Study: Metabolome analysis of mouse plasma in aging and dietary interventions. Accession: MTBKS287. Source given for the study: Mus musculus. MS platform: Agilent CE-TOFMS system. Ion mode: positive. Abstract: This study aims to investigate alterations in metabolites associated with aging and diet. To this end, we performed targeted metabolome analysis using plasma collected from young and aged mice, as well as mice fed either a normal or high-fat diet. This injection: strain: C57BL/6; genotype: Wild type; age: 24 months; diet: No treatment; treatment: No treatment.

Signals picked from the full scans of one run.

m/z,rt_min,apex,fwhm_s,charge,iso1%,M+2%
67.451,38.14,2.4e3,5,-,-,-
135.028,38.15,4.0e3,14,-,-,-
75.049,38.16,3.0e3,5,-,-,-
93.024,38.17,6.1e3,42,-,-,-
68.019,38.18,3.7e3,5,-,-,-
487.358,38.19,2.9e3,7,-,-,-
107.069,38.20,3.4e3,7,-,-,-
65.939,38.21,9.4e3,5,-,-,-
135.024,38.23,3.7e3,5,-,-,-
66.926,38.23,3.4e3,7,-,-,-
116.996,38.24,5.7e3,17,-,-,-
182.033,38.26,2.6e3,3,-,-,-
203.084,38.28,2.4e3,7,-,-,-
129.033,38.29,1.0e4,15,-,-,-
97.211,38.29,2.4e3,7,-,-,-
51.106,38.29,2.3e3,35,-,-,-
75.046,38.31,2.6e3,11,-,-,-
66.441,38.34,5.4e3,3,-,-,-
66.639,38.34,4.5e3,8,-,-,-
182.033,38.34,2.7e3,4,-,-,-
93.019,38.35,7.0e3,14,-,-,-
67.011,38.36,3.2e3,6,-,-,-
83.149,38.36,2.7e3,11,-,-,-
425.213,38.39,5.8e3,4,-,-,-
66.823,38.39,3.6e3,7,-,-,-
165.015,38.40,2.5e3,13,-,-,-
153.031,38.41,7.0e3,5,-,-,-
297.245,38.44,2.6e3,31,-,-,-
66.029,38.45,8.5e3,5,-,-,-
66.578,38.45,4.6e3,7,-,-,-
68.019,38.46,3.7e3,5,-,-,-
165.008,38.46,2.5e3,18,-,-,-
67.375,38.46,2.5e3,5,-,-,-
67.323,38.46,2.5e3,6,-,-,-
182.033,38.48,2.8e3,7,-,-,-
66.865,38.49,3.4e3,5,-,-,-
129.029,38.50,1.1e4,11,-,-,-
66.841,38.51,3.5e3,11,-,-,-
67.162,38.53,3.4e3,10,-,-,-
153.035,38.55,7.5e3,151,-,-,-
